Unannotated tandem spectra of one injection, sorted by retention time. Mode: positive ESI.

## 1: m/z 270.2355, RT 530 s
[160.138,100];
[158.970,87];
[193.022,69];
[183.121,68];
[178.984,65];
[200.103,62];
[125.137,58];
[158.025,57];
[239.139,57];
[157.972,56]

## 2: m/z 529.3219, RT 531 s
[307.171,100];
[326.345,90];
[430.941,89];
[483.298,81];
[155.067,79];
[529.314,79];
[227.260,77];
[305.155,77];
[226.931,74];
[250.190,74]

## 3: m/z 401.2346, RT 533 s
[399.310,100];
[283.258,65];
[145.109,50];
[129.992,48];
[177.120,48];
[133.961,41];
[332.224,41];
[322.320,40];
[324.815,39];
[399.236,39]

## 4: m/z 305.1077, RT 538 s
[282.728,100];
[180.109,95];
[171.935,85];
[282.160,83];
[212.241,77];
[110.101,75];
[149.024,73];
[259.132,72];
[291.275,72];
[221.149,70]

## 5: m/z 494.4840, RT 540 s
[226.953,100];
[349.174,69];
[436.375,51];
[213.062,49];
[369.190,49];
[492.291,49];
[491.244,48];
[236.188,47];
[292.196,47];
[418.023,47]

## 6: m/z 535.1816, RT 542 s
[265.959,100];
[433.199,75];
[447.218,66];
[462.244,64];
[467.272,64];
[468.792,60];
[226.955,58];
[448.219,58];
[448.345,58];
[495.236,56]

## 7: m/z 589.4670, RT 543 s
[306.276,100];
[307.281,23];
[525.285,16];
[453.878,8];
[290.179,7];
[503.138,7];
[355.695,7];
[518.162,7];
[304.258,7];
[353.214,6]

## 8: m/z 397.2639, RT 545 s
[353.266,100];
[241.171,94];
[226.939,92];
[327.229,88];
[327.940,85];
[294.179,77];
[383.142,77];
[271.206,75];
[394.215,63]

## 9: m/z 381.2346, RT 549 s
[254.797,100];
[379.164,98];
[106.950,95];
[311.181,93];
[379.193,91];
[186.218,89];
[348.324,89];
[379.315,89];
[248.207,86];
[125.131,82]

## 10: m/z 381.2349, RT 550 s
[109.097,100];
[317.856,67];
[365.342,67];
[237.150,63];
[259.107,56];
[378.796,53];
[347.089,52];
[127.120,49];
[379.139,49];
[379.246,49]

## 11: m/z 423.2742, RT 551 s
[97.103,100];
[109.099,66];
[288.923,64];
[287.173,63];
[403.347,60];
[420.256,59];
[289.163,57];
[220.933,56];
[260.923,54];
[343.133,54]

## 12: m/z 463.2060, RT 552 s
[393.212,100];
[158.962,71];
[214.264,69];
[256.969,69];
[400.176,69];
[380.025,66];
[413.377,63];
[461.218,63];
[373.720,62];
[395.144,62]

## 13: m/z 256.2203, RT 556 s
[237.077,100];
[250.153,100];
[59.991,88];
[224.241,79];
[159.136,77];
[183.906,77];
[238.248,74];
[56.967,63];
[208.133,61];
[213.912,61]

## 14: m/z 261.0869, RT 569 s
[259.116,100];
[180.945,70];
[221.947,59];
[213.080,57];
[259.076,49];
[218.968,47];
[259.277,41]

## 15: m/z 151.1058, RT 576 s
[135.104,100];
[134.097,42];
[136.107,21];
[121.097,14];
[149.089,13];
[105.051,12];
[121.075,12];
[149.053,11];
[120.079,9]

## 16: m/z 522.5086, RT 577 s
[304.315,100];
[318.179,90];
[486.310,80];
[184.885,75];
[269.296,75];
[320.857,75];
[268.301,73];
[520.584,71];
[319.888,69];
[244.192,66]

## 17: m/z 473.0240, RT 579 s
[471.104,100];
[172.115,35];
[265.972,11];
[173.115,11];
[459.279,11];
[116.052,9];
[286.036,9];
[441.257,8];
[378.742,7];
[103.035,7]

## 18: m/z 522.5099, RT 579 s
[270.314,100];
[320.861,88];
[491.308,87];
[390.785,79];
[167.116,76];
[291.890,72];
[498.307,72];
[150.094,69];
[269.296,67];
[508.429,67]

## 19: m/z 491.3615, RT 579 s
[220.932,100];
[268.304,71];
[252.168,67];
[367.708,66];
[357.902,64];
[166.086,61];
[226.949,60];
[231.084,60];
[449.017,60];
[489.296,60]

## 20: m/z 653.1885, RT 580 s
[549.277,100];
[561.245,80];
[503.245,72];
[635.284,71];
[566.284,69];
[552.274,63];
[504.253,55];
[466.231,50];
[567.288,49];
[636.289,47]

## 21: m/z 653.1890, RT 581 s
[549.285,100];
[566.285,75];
[550.285,48];
[503.242,42];
[567.290,36];
[575.263,36];
[521.286,34];
[422.244,34];
[504.248,30];
[635.284,30]

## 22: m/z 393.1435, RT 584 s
[391.312,100];
[327.922,97];
[311.185,93];
[263.224,91];
[227.201,83];
[167.034,79];
[362.688,79];
[390.207,79];
[264.213,78];
[353.279,78]

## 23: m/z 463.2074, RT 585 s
[394.219,100];
[393.220,79];
[226.946,71];
[419.787,68];
[215.256,67];
[242.282,67];
[461.282,63];
[191.064,61];
[449.477,58];
[236.024,57]

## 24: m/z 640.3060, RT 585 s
[283.261,100];
[176.940,70];
[549.791,66];
[414.783,63];
[577.380,63];
[606.914,63];
[622.312,63];
[570.331,60];
[572.846,60];
[480.434,58]

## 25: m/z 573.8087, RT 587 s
[570.320,100];
[143.036,82];
[426.201,79];
[294.101,68];
[173.075,67];
[444.096,65];
[158.962,61];
[259.088,61];
[301.212,60];
[149.975,58]

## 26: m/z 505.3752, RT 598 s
[437.232,100];
[503.277,71];
[320.865,65];
[209.124,60];
[388.859,60];
[398.009,57];
[298.974,56];
[188.110,54];
[253.250,53];
[311.111,52]

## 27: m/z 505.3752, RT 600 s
[437.235,100];
[439.336,62];
[502.348,55];
[503.314,47];
[170.995,45];
[348.826,45];
[320.869,44];
[199.091,41];
[390.958,41];
[298.177,40]

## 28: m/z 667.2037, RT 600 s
[549.286,100];
[566.287,74];
[567.298,60];
[595.279,56];
[422.241,54];
[594.273,51];
[565.279,43];
[503.229,42];
[550.288,42];
[665.448,42]

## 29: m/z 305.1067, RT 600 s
[226.182,100];
[303.191,87];
[207.909,77];
[217.005,74];
[208.112,68];
[303.144,68];
[303.103,45]

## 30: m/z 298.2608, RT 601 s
[228.953,100];
[296.156,81];
[283.179,74];
[146.185,62];
[177.107,62];
[207.029,60];
[257.249,60];
[102.012,58];
[165.011,58];
[275.257,58]

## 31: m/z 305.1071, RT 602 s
[280.231,100];
[132.986,77];
[262.118,77];
[263.124,74];
[302.125,59];
[126.963,55];
[215.843,55];
[220.150,53];
[303.104,50];
[303.137,48]

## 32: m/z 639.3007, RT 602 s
[505.456,100];
[226.946,70];
[569.321,60];
[506.463,50];
[543.824,48];
[432.924,43];
[430.922,41];
[280.238,40];
[362.927,39];
[336.939,36]

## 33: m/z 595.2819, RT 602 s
[593.373,100];
[592.502,71];
[457.210,70];
[323.054,60];
[536.443,60];
[197.114,58];
[228.024,57];
[226.957,56];
[243.055,56];
[259.139,56]

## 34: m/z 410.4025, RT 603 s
[408.192,100];
[371.160,94];
[107.082,88];
[363.345,86];
[165.090,85];
[200.859,69];
[332.280,69]

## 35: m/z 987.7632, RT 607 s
[505.459,100];
[506.467,26];
[226.955,19];
[399.911,10];
[430.907,9];
[508.467,8];
[647.855,8];
[592.832,8];
[200.961,8];
[231.004,8]

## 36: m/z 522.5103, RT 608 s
[520.576,100];
[503.297,57];
[178.054,56];
[184.888,56];
[350.830,52];
[452.195,52];
[226.950,50];
[317.885,50];
[230.925,48];
[488.303,48]

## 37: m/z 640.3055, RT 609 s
[505.451,100];
[638.391,42];
[637.435,41];
[184.890,40];
[303.899,40];
[296.136,33];
[555.335,33];
[571.314,31];
[498.904,31];
[216.918,30]

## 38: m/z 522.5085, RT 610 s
[520.579,100];
[388.848,59];
[184.889,38];
[405.309,36];
[200.958,34];
[281.052,34];
[504.323,34];
[520.346,34];
[462.793,32];
[204.107,31]

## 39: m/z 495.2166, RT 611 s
[226.951,100];
[362.925,65];
[270.318,50];
[414.268,39];
[492.556,35];
[353.126,33];
[201.989,30];
[167.003,29];
[101.061,27];
[463.278,26]

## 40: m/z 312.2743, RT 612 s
[270.219,100];
[297.151,86];
[156.138,81];
[167.099,81];
[102.092,73];
[149.111,64];
[174.932,64]

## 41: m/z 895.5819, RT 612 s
[505.457,100];
[413.265,64];
[506.459,29];
[414.265,13];
[507.464,10];
[508.578,9];
[226.952,7];
[508.463,5];
[362.930,4]

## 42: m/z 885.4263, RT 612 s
[495.299,100];
[494.564,70];
[496.300,38];
[495.568,33];
[413.265,31];
[414.272,15];
[226.949,7];
[496.567,5]

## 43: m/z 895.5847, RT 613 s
[505.458,100];
[413.266,75];
[506.462,30];
[414.269,17];
[509.586,13];
[507.464,10];
[508.578,9];
[352.092,8];
[415.274,8];
[431.264,7]

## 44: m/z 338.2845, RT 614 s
[170.151,100];
[304.304,94];
[226.214,81];
[198.184,78];
[303.303,78];
[251.023,77];
[134.017,69];
[121.106,64];
[241.232,60];
[268.268,59]

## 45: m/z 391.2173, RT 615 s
[149.024,100];
[167.034,24];
[252.868,21];
[109.103,15];
[377.359,15];
[389.180,15];
[325.058,14];
[327.074,13];
[150.025,12];
[167.055,11]

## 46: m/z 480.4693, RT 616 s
[333.348,100];
[465.471,86];
[413.266,81];
[478.538,81];
[270.324,68];
[406.233,68];
[346.891,67];
[251.234,65];
[396.247,65];
[462.389,61]

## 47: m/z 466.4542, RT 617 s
[464.276,100];
[463.774,78];
[242.284,49];
[464.128,49];
[464.185,49];
[144.076,47];
[237.078,46];
[158.968,45];
[464.802,41];
[227.146,39]

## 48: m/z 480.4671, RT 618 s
[442.295,100];
[149.131,75];
[411.234,75];
[477.311,75];
[158.964,68];
[242.276,68];
[441.307,65];
[341.655,63];
[465.522,63];
[251.175,62]

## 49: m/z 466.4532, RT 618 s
[463.275,100];
[464.298,56];
[427.273,45];
[244.123,40];
[268.307,36];
[332.815,36];
[463.774,35];
[158.954,34];
[449.480,34];
[353.080,33]

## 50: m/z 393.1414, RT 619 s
[149.024,100];
[391.166,57];
[236.135,51];
[167.033,45];
[350.981,45];
[391.201,45];
[390.190,44];
[357.739,42];
[226.947,37];
[390.259,34]

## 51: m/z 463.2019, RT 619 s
[226.951,100];
[242.287,64];
[121.098,53];
[461.456,52];
[214.114,48];
[461.151,48];
[463.195,46];
[389.220,45];
[394.205,44];
[460.313,44]

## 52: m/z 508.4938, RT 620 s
[437.241,100];
[441.292,99];
[505.465,82];
[506.291,73];
[166.083,58];
[306.902,57];
[505.330,57];
[506.495,55];
[177.109,53];
[258.306,53]

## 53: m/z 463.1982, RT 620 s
[226.948,100];
[242.283,83];
[461.272,78];
[455.802,75];
[393.208,74];
[460.296,70];
[389.704,69];
[428.719,63];
[375.781,56];
[120.991,55]

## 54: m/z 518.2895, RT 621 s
[485.297,100];
[240.054,97];
[247.937,94];
[270.319,92];
[347.118,92];
[515.359,92];
[177.063,79];
[226.959,79];
[269.136,78];
[515.443,76]

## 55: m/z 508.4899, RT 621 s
[506.459,100];
[505.462,78];
[226.949,70];
[265.962,51];
[441.316,47];
[183.094,47];
[261.125,40];
[353.978,40];
[373.712,38];
[492.447,38]

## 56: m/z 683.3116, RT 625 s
[226.955,100];
[401.097,93];
[227.209,91];
[613.349,83];
[613.823,81];
[399.894,78];
[681.406,78];
[680.425,77];
[97.100,70];
[354.840,70]

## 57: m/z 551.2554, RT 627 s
[481.255,100];
[549.345,85];
[413.264,71];
[471.214,52];
[346.114,48];
[297.335,47];
[329.004,46];
[295.180,44];
[363.184,43];
[548.407,42]

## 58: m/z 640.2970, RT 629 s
[637.420,100];
[569.307,87];
[255.226,69];
[129.987,68];
[200.106,67];
[242.926,62];
[634.090,62];
[304.783,60];
[571.447,60];
[510.870,59]

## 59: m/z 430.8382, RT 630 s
[226.951,100];
[429.318,19];
[428.284,18];
[429.292,16];
[429.169,14];
[429.247,12];
[210.100,9];
[227.957,9];
[415.262,9];
[362.922,8]

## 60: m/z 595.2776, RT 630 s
[456.840,100];
[593.402,98];
[362.919,82];
[388.854,79];
[525.286,75];
[478.843,65];
[593.367,65];
[203.907,56];
[184.886,55];
[353.140,55]

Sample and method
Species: Cyanobacteria
Mass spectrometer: maXis
Preparation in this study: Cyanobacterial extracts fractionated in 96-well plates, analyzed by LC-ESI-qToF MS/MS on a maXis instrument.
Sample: method: LC-ESI-qToF MS/MS, maXis
Title: Cyanobacteria
